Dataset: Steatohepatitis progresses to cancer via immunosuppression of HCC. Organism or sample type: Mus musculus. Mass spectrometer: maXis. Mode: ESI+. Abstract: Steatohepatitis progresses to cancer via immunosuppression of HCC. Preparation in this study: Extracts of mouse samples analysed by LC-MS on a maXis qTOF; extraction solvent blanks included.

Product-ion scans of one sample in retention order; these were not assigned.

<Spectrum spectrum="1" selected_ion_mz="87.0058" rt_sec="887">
<mz_array>84.0189 87.0047</mz_array>
<intensity_array>32.3 100.0</intensity_array>
</Spectrum>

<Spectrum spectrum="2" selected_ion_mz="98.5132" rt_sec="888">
<mz_array>78.0016 82.9977 86.0076 87.0058 87.0593 90.0119 90.9482 93.0052 95.0135 96.0110 97.0110</mz_array>
<intensity_array>8.5 1.7 7.7 100.0 1.1 1.9 4.7 1.2 9.1 84.3 2.7</intensity_array>
</Spectrum>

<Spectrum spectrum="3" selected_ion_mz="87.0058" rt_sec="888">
<mz_array>85.0071 87.0060</mz_array>
<intensity_array>100.0 72.4</intensity_array>
</Spectrum>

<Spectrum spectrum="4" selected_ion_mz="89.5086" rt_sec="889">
<mz_array>77.0046 78.0001 86.0094 87.0059</mz_array>
<intensity_array>1.1 6.0 5.3 100.0</intensity_array>
</Spectrum>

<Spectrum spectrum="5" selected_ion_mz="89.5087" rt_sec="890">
<mz_array>77.0030 78.0010 86.0083 87.0058</mz_array>
<intensity_array>1.7 4.1 9.8 100.0</intensity_array>
</Spectrum>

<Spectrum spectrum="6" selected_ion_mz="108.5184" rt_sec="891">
<mz_array>78.0008 82.9911 86.0075 87.0060 90.9480 95.0138 96.0109 98.0155 99.0154 99.9497 105.0155</mz_array>
<intensity_array>9.5 1.2 9.0 100.0 1.1 7.0 65.0 2.3 3.6 4.6 12.9</intensity_array>
</Spectrum>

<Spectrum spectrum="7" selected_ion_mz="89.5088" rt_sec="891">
<mz_array>78.0007 86.0083 87.0059</mz_array>
<intensity_array>7.3 12.4 100.0</intensity_array>
</Spectrum>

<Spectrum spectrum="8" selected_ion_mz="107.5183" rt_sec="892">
<mz_array>75.0116 77.9961 81.0011 84.0177 85.9014 85.9650 86.0074 87.0054 88.9503 93.0204 95.0135 96.0109 97.9928 98.0166 100.0153 102.0279 105.9980</mz_array>
<intensity_array>15.4 12.6 9.4 45.1 10.2 16.3 97.9 34.5 7.3 46.8 100.0 54.1 8.9 29.7 17.1 13.0 13.8</intensity_array>
</Spectrum>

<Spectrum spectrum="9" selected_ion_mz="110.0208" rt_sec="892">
<mz_array>78.0010 86.0086 87.0059 88.0054 90.0091 90.9488 95.0137 96.0107 97.0118 98.0157 99.0142 99.9497 105.0166 106.0154 107.0217 108.0202 110.0200</mz_array>
<intensity_array>10.6 8.5 100.0 2.2 2.7 3.9 4.8 87.7 2.8 9.0 34.6 5.4 6.2 3.9 1.9 1.8 3.7</intensity_array>
</Spectrum>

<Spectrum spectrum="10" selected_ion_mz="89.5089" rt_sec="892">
<mz_array>78.0006 82.9991 86.0080 87.0061 87.0492 88.0079</mz_array>
<intensity_array>7.7 2.0 10.4 100.0 1.2 1.0</intensity_array>
</Spectrum>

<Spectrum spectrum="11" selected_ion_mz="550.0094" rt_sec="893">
<mz_array>113.9621 115.9596 117.9594 131.0013 133.9704 134.9722 229.9221 247.9282 319.9327 321.9337 431.9478 470.9830 525.9936 526.9917 527.4951 527.9957 528.4929 537.0073 537.4924 538.4969 538.9909 545.9460</mz_array>
<intensity_array>3.9 21.2 4.0 4.2 13.8 5.3 3.8 8.8 3.1 6.0 3.7 3.6 9.1 100.0 25.3 9.7 5.1 3.6 3.9 11.5 5.7 3.7</intensity_array>
</Spectrum>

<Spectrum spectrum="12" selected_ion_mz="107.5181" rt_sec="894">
<mz_array>75.0137 84.0160 86.0070 87.0054 89.9619 93.0214 94.0122 95.0119 96.0258 97.9507 98.0182 104.0200 105.0326</mz_array>
<intensity_array>13.1 27.9 100.0 29.0 9.3 28.4 20.8 36.1 16.9 26.8 15.3 15.8 21.9</intensity_array>
</Spectrum>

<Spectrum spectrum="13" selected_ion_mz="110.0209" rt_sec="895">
<mz_array>77.0038 78.0012 86.0081 86.9797 87.0059 88.0066 90.0095 90.9480 95.0128 96.0107 97.0095 98.0166 99.0142 99.9494 100.0144 105.0163 106.0154 107.0204 108.0191 110.0215</mz_array>
<intensity_array>1.6 9.4 6.3 1.2 100.0 2.9 1.6 1.9 7.7 64.8 2.9 11.4 50.2 4.7 1.6 7.5 2.6 1.7 2.2 4.0</intensity_array>
</Spectrum>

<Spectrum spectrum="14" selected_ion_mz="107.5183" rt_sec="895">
<mz_array>80.9426 84.0170 85.9777 86.0075 87.0056 87.0681 93.0215 95.0142 97.9535</mz_array>
<intensity_array>12.1 21.0 12.1 37.5 13.3 4.4 100.0 58.9 12.1</intensity_array>
</Spectrum>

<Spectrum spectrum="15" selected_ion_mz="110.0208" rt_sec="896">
<mz_array>77.0023 78.0007 82.9973 86.0080 87.0061 88.0066 89.0149 90.0121 90.9489 95.0130 95.9643 96.0106 96.1038 97.0142 98.0160 99.0144 99.9489 100.0115 105.0150 106.0165 107.0160 108.0182</mz_array>
<intensity_array>1.6 10.9 3.0 10.3 100.0 2.6 1.3 1.4 2.0 8.5 1.0 79.5 1.0 3.9 10.7 51.5 5.0 1.7 12.5 2.8 2.4 4.6</intensity_array>
</Spectrum>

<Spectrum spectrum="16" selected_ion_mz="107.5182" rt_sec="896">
<mz_array>77.0034 77.9994 86.0094 87.0063 90.9047 90.9473 93.0237 95.0126</mz_array>
<intensity_array>16.7 25.3 100.0 22.7 21.3 13.3 23.3 56.7</intensity_array>
</Spectrum>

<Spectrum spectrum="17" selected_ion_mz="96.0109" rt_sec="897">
<mz_array>78.0010 80.0000 82.9982 85.0097 86.0083 86.9291 87.0061 88.0158 88.9536 90.9491 92.9486 93.0207 96.0107</mz_array>
<intensity_array>6.6 1.9 1.7 3.1 17.4 1.7 100.0 1.2 2.4 7.8 1.7 1.7 58.5</intensity_array>
</Spectrum>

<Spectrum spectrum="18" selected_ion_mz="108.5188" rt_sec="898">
<mz_array>75.0760 77.9832 78.0007 78.9985 81.9395 84.0165 86.0083 87.0062 87.0760 88.0058 90.9489 90.9896 93.0205 95.0131 96.0106 97.0103 99.0131 99.9490 100.9444 100.9574 105.0147 106.0160</mz_array>
<intensity_array>1.1 1.1 6.5 1.0 3.1 1.1 9.2 100.0 1.3 5.2 12.2 1.1 3.2 4.5 45.2 3.2 3.9 25.0 2.0 2.2 5.3 4.2</intensity_array>
</Spectrum>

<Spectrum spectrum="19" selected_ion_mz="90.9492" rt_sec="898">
<mz_array>76.9364 78.0019 82.0186 87.0062 88.0235 90.9490</mz_array>
<intensity_array>3.2 6.3 2.3 100.0 4.5 17.9</intensity_array>
</Spectrum>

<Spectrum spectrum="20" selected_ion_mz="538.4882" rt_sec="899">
<mz_array>169.0345 182.9977 196.9950 255.0184 262.7564 265.9607 274.9327 302.3716 320.9088 356.9844 357.9532 363.3538 442.7238 451.4969 477.2332 489.4851 493.1034 498.4949 507.4948 507.9808 508.0188 520.0065</mz_array>
<intensity_array>9.7 14.1 10.7 10.4 9.7 10.4 10.7 12.0 10.7 9.7 10.4 10.0 14.4 14.7 9.7 20.7 14.7 100.0 78.3 12.7 12.0 12.0</intensity_array>
</Spectrum>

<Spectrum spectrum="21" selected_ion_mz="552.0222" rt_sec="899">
<mz_array>74.9360 115.9614 133.9707 341.9132 496.8769 498.7610 526.4983 526.9922 527.4941 528.0021 528.9688 536.9899 537.5057 538.0043 538.4970 539.0063 539.5037 540.0049 540.4989 541.0109 544.9355 545.9702</mz_array>
<intensity_array>12.3 21.0 11.5 6.1 3.5 3.5 3.7 100.0 26.4 10.4 3.8 10.0 8.5 4.7 76.6 13.8 27.0 8.5 7.2 6.1 3.8 4.2</intensity_array>
</Spectrum>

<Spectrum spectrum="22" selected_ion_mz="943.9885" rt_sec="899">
<mz_array>319.1833 385.2119 405.2874 441.0788 466.6913 471.0849 521.6508 547.4047 582.1600 591.5584 600.4169 675.7443 677.0206 790.7334 791.3922 860.1763 876.3195 879.3397 879.8866 909.4421 936.4545 943.9927</mz_array>
<intensity_array>12.1 9.8 9.4 9.8 11.3 11.7 9.8 9.4 9.8 9.8 9.4 12.5 12.9 9.8 10.5 10.2 19.9 12.9 10.5 19.1 11.3 100.0</intensity_array>
</Spectrum>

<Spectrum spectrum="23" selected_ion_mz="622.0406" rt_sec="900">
<mz_array>262.9543 282.9683 297.1046 300.0764 319.0410 327.9185 328.8167 335.0804 335.1651 355.1922 365.2003 372.8809 378.9850 485.2726 522.9311 537.0961 571.1478 575.4901 578.1254 592.7440 601.7519 619.4363</mz_array>
<intensity_array>46.0 46.0 47.6 58.7 46.0 65.1 50.8 52.4 100.0 55.6 52.4 54.0 46.0 52.4 44.4 61.9 66.7 57.1 47.6 50.8 47.6 52.4</intensity_array>
</Spectrum>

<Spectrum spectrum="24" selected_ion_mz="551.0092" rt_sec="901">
<mz_array>95.0096 115.9612 133.9715 187.9986 352.8885 517.9814 520.6703 526.4985 526.9925 527.4860 528.0031 528.5087 529.4977 536.9933 537.5053 537.9983 538.5024 539.0032 539.4999 540.5023 545.9652 548.5028</mz_array>
<intensity_array>5.4 5.7 18.3 4.4 4.5 7.6 5.4 6.7 100.0 13.4 8.0 7.6 8.6 18.4 6.5 8.7 72.6 8.3 27.3 5.2 10.1 9.7</intensity_array>
</Spectrum>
